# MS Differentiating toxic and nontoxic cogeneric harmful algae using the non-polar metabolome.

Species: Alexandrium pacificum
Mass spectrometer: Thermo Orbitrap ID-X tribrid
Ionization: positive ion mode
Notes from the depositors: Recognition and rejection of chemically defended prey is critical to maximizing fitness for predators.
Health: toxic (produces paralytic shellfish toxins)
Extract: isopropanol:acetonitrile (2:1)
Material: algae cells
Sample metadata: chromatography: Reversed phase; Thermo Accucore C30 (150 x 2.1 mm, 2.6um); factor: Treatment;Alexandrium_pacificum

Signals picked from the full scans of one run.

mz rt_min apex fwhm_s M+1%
410.923 0.72 6.3e5 3 -
284.047 0.73 2.9e6 3 27
265.016 0.73 2.6e6 3 6
337.969 0.73 1.8e6 2 36
252.144 0.73 1.6e6 5 8
261.031 0.73 1.5e6 2 25
224.990 0.73 1.4e6 3 -
357.000 0.73 1.1e6 3 38
243.020 0.73 1.0e6 2 24
152.036 0.73 1.0e6 3 -
157.058 0.73 8.7e5 3 -
266.016 0.73 7.4e5 3 -
171.067 0.73 7.4e5 3 -
303.078 0.73 5.8e5 3 -
327.941 0.73 5.4e5 2 -
250.950 0.73 5.2e5 3 -
254.987 0.73 2.8e6 2 25
274.018 0.73 2.4e6 2 22
231.971 0.73 1.6e6 3 25
244.958 0.73 1.5e6 2 -
263.989 0.73 1.5e6 2 -
265.986 0.73 1.2e6 2 -
246.955 0.73 1.2e6 2 -
190.056 0.73 1.1e6 3 -
213.960 0.73 9.0e5 2 -
160.037 0.73 8.2e5 2 -
636.398 0.73 5.2e5 4 58
227.139 0.74 1.6e6 4 12
174.149 0.74 1.1e6 4 -
289.980 0.74 1.0e6 2 -
202.180 0.74 9.7e5 4 15
300.009 0.74 8.8e5 2 -
347.145 0.75 3.5e6 5 14
171.044 0.75 3.2e6 3 10
153.034 0.75 3.2e6 2 15
184.032 0.75 3.1e6 2 10
213.091 0.75 3.0e6 3 15
245.113 0.75 1.9e6 5 9
193.089 0.75 1.7e6 4 8
298.012 0.75 1.4e6 3 -
267.014 0.75 1.3e6 4 23
308.041 0.75 1.3e6 3 25
285.025 0.75 1.3e6 3 25
196.008 0.75 1.3e6 2 -
195.061 0.75 1.1e6 2 -
202.042 0.75 8.7e5 2 -
203.062 0.75 8.6e5 3 -
166.065 0.75 8.6e5 4 -
327.072 0.75 7.3e5 3 32
317.043 0.75 7.3e5 2 -
228.057 0.75 5.8e5 2 -
570.359 0.75 5.5e5 4 -
331.008 0.76 3.4e6 3 16
245.067 0.76 2.6e6 3 -
280.060 0.76 1.1e6 2 -
375.980 0.76 1.0e6 2 -
335.002 0.76 1.0e6 2 20
481.262 0.76 7.6e5 3 -
322.976 0.76 7.3e5 2 -
525.288 0.76 6.0e5 3 24
320.979 0.76 6.0e5 2 -
285.015 0.76 5.9e5 2 -
324.973 0.76 5.7e5 3 -
680.425 0.76 5.5e5 4 77
446.986 0.76 5.2e5 3 -
200.964 0.76 5.2e5 2 -
285.145 0.77 3.5e6 5 19
352.066 0.77 3.0e6 3 -
349.183 0.77 2.6e6 3 16
696.438 0.77 2.4e6 4 28
393.209 0.77 2.3e6 3 22
465.046 0.77 1.6e6 3 36
342.038 0.77 1.5e6 2 -
305.157 0.77 1.4e6 3 -
312.109 0.77 1.3e6 3 -
437.236 0.77 1.3e6 3 18
455.017 0.77 1.0e6 2 -
261.131 0.77 8.3e5 2 -
231.051 0.77 7.9e5 2 -
407.028 0.77 7.8e5 2 -
247.064 0.77 7.1e5 3 -
282.057 0.77 6.3e5 2 -
231.050 0.77 6.2e5 3 -
457.014 0.77 6.0e5 3 -
409.025 0.77 5.7e5 2 -
268.083 0.77 5.6e5 2 -
405.031 0.77 5.2e5 2 -
652.411 0.78 3.8e6 4 29
300.202 0.78 3.5e6 3 10
321.137 0.78 3.4e6 4 8
169.110 0.78 2.6e6 3 -
239.149 0.78 2.4e6 3 -
740.464 0.78 1.6e6 4 28
260.113 0.78 1.6e6 4 10
329.134 0.78 1.4e6 4 -
415.254 0.78 1.2e6 3 18
409.183 0.78 1.2e6 3 -
231.048 0.78 1.1e6 4 -
365.157 0.78 1.0e6 3 -
416.285 0.78 9.9e5 3 -
